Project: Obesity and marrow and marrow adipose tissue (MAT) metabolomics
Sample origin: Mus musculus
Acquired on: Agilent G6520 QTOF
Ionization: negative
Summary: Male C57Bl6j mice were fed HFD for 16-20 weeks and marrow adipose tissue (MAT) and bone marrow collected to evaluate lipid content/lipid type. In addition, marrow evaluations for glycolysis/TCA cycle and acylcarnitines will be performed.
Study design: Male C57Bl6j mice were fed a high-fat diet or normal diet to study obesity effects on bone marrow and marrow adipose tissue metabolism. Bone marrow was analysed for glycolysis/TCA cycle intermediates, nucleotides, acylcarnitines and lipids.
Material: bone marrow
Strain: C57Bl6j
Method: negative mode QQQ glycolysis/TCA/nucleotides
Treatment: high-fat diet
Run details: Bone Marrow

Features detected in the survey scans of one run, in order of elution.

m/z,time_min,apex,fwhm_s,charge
419.246,2.00,1.9e3,10,-
381.173,2.00,1.8e3,9,-
495.254,2.00,1.4e3,12,-
372.070,2.00,1.4e3,6,-
543.319,2.00,1.3e3,11,-
435.253,2.01,3.2e3,18,-
542.346,2.01,3.0e3,17,-
165.042,2.01,2.8e3,19,-
298.276,2.01,2.7e3,15,-
559.331,2.01,2.1e3,17,-
375.207,2.01,1.8e3,19,-
385.205,2.01,1.4e3,13,-
222.100,2.01,1.4e3,18,-
169.088,2.01,1.3e3,10,-
626.353,2.01,1.2e3,8,-
580.346,2.03,4.7e3,7,-
579.334,2.03,3.6e3,12,-
297.050,2.03,3.3e3,18,-
457.239,2.03,2.5e3,17,-
418.115,2.03,2.1e3,26,-
395.264,2.03,2.0e3,8,-
359.201,2.03,2.0e3,8,-
373.196,2.03,1.8e3,10,-
552.328,2.03,1.7e3,21,-
395.182,2.03,1.6e3,16,-
151.071,2.03,1.6e3,7,-
181.074,2.03,1.5e3,11,-
497.253,2.03,1.3e3,6,-
195.104,2.03,1.3e3,18,-
401.338,2.03,1.2e3,9,-
409.229,2.05,3.9e3,16,-
528.298,2.05,2.0e3,24,-
292.074,2.05,1.8e3,11,-
525.260,2.05,1.8e3,18,-
401.226,2.05,1.5e3,9,-
657.566,2.05,1.4e3,5,-
357.191,2.06,2.6e3,16,-
433.247,2.06,2.4e3,5,-
151.067,2.06,1.9e3,7,-
136.045,2.06,1.9e3,10,-
207.072,2.06,1.8e3,10,-
87.009,2.06,1.5e3,19,-
153.091,2.06,1.3e3,8,-
267.117,2.08,3.1e3,15,-
301.165,2.08,2.7e3,7,-
185.082,2.08,2.3e3,17,-
163.067,2.08,2.0e3,11,-
95.051,2.08,1.6e3,15,-
429.210,2.08,1.4e3,7,-
371.179,2.08,1.3e3,12,-
586.338,2.08,1.3e3,11,-
155.072,2.10,6.3e3,18,-
242.085,2.10,5.7e3,12,-
113.061,2.10,5.0e3,20,-
134.048,2.10,4.9e3,9,-
377.090,2.10,1.9e3,15,-
273.137,2.10,1.9e3,17,-
343.181,2.10,1.8e3,9,-
116.072,2.10,1.8e3,28,-
296.084,2.10,1.6e3,6,-
146.027,2.10,1.4e3,4,-
275.149,2.10,1.3e3,23,-
108.997,2.11,5.6e3,13,-
123.012,2.11,3.0e3,8,-
259.120,2.11,1.3e3,5,-
569.286,2.13,2.0e3,13,-
467.208,2.15,3.6e3,13,-
453.214,2.15,3.4e3,21,-
395.175,2.15,3.0e3,16,-
325.140,2.15,3.0e3,6,-
511.249,2.15,2.9e3,21,-
497.243,2.15,2.8e3,13,-
823.576,2.15,2.7e3,9,-
337.140,2.15,2.2e3,15,-
451.212,2.15,2.2e3,15,-
393.166,2.15,2.1e3,6,-
495.241,2.15,2.0e3,11,1
555.284,2.15,2.0e3,9,-
771.543,2.15,1.7e3,10,-
553.285,2.15,1.5e3,14,-
567.284,2.15,1.4e3,16,-
421.164,2.16,4.4e3,15,-
397.176,2.16,3.9e3,15,-
455.216,2.16,3.9e3,29,1
513.253,2.16,3.3e3,14,1
527.259,2.16,3.2e3,16,-
339.145,2.16,2.5e3,14,-
551.314,2.16,1.8e3,7,-
465.207,2.16,1.5e3,7,-
411.180,2.18,5.8e3,14,-
469.220,2.18,4.6e3,14,1
341.142,2.18,3.6e3,11,-
409.172,2.18,3.5e3,12,-
381.161,2.18,3.4e3,13,1
425.185,2.18,3.3e3,10,-
260.073,2.18,2.2e3,13,-
541.263,2.18,1.9e3,20,-
571.287,2.18,1.6e3,9,-
379.145,2.18,1.6e3,13,-
269.065,2.18,1.4e3,10,-
523.261,2.18,1.4e3,18,-
599.300,2.18,1.3e3,10,-
353.140,2.19,5.2e3,14,1
355.150,2.19,4.4e3,12,1
467.214,2.19,3.6e3,13,-
471.228,2.19,3.3e3,14,-
441.199,2.19,2.8e3,12,1
481.222,2.19,2.3e3,14,-
371.155,2.19,2.2e3,12,-
487.234,2.19,1.7e3,11,-
351.138,2.19,1.7e3,14,-
245.047,2.21,5.8e3,14,1
229.049,2.21,4.1e3,12,-
369.147,2.21,3.5e3,8,-
457.218,2.21,2.9e3,12,1
401.182,2.21,2.0e3,11,-
509.250,2.21,1.9e3,38,-
385.165,2.21,1.8e3,8,-
200.057,2.21,1.7e3,14,-
437.203,2.21,1.7e3,7,-
209.066,2.21,1.4e3,7,-
367.149,2.23,3.2e3,15,-
423.176,2.23,3.0e3,8,1
525.252,2.23,2.6e3,13,-
365.146,2.23,2.1e3,15,-
264.052,2.23,1.8e3,11,-
209.069,2.23,1.6e3,10,-
539.259,2.23,1.5e3,12,-
265.044,2.24,4.1e3,12,-
399.181,2.24,3.9e3,11,-
217.041,2.24,3.5e3,10,-
124.008,2.24,3.5e3,9,-
427.189,2.24,3.3e3,15,-
485.226,2.24,2.5e3,8,-
262.062,2.24,2.0e3,11,-
385.159,2.24,1.9e3,8,-
443.202,2.24,1.8e3,12,-
515.257,2.24,1.8e3,10,-
473.232,2.24,1.6e3,10,-
298.078,2.24,1.6e3,5,-
275.056,2.26,5.7e3,13,-
134.895,2.26,5.0e3,12,1
293.060,2.26,4.2e3,13,-
247.042,2.26,3.9e3,13,-
585.341,2.26,3.7e3,25,1
383.158,2.26,3.3e3,9,-
415.196,2.26,2.4e3,11,-
185.022,2.26,2.3e3,13,-
309.113,2.26,2.3e3,16,-
623.321,2.26,2.0e3,13,-
119.036,2.26,2.0e3,25,-
199.039,2.26,1.8e3,12,-
231.048,2.26,1.6e3,9,-
99.009,2.26,1.4e3,14,-
116.929,2.28,4.8e3,9,-
325.135,2.28,2.3e3,6,-
543.272,2.28,1.9e3,10,-
261.059,2.28,1.5e3,13,-
187.027,2.28,1.2e3,8,-
233.155,2.29,4.2e3,5,-
208.098,2.29,1.4e3,5,-
621.323,2.31,4.4e3,13,1
191.020,2.31,2.5e3,12,-
297.114,2.31,2.5e3,14,-
299.124,2.31,2.4e3,12,-
955.975,2.31,1.4e3,12,-
544.347,2.33,4.8e3,4,-
278.176,2.33,4.3e3,6,-
173.010,2.33,2.9e3,15,-
208.986,2.33,2.5e3,8,-
508.344,2.33,1.4e3,8,-
502.276,2.33,1.4e3,4,-
546.347,2.33,1.2e3,4,-
286.946,2.34,4.2e3,4,-
579.325,2.34,4.0e3,8,-
288.943,2.34,3.4e3,5,-
756.551,2.34,3.2e3,7,-
293.142,2.34,1.9e3,4,-
57.035,2.34,1.8e3,14,-
585.434,2.34,1.6e3,5,-
855.581,2.34,1.6e3,6,-
720.503,2.36,5.7e3,4,-
121.041,2.36,5.6e3,5,-
784.523,2.36,5.3e3,4,1
783.542,2.36,5.2e3,5,-
838.547,2.36,5.1e3,4,-
409.239,2.36,4.8e3,5,-
710.488,2.36,4.6e3,5,1
709.491,2.36,4.4e3,7,-
584.364,2.36,3.7e3,4,-
566.385,2.36,3.6e3,4,-
863.499,2.36,3.5e3,6,-
853.600,2.36,3.0e3,6,-
697.497,2.36,2.6e3,4,-
673.500,2.36,2.5e3,5,-
674.510,2.36,2.2e3,5,-
626.352,2.36,1.8e3,5,-
731.560,2.36,1.7e3,7,-
303.235,2.36,1.7e3,7,-
708.497,2.36,1.6e3,3,-
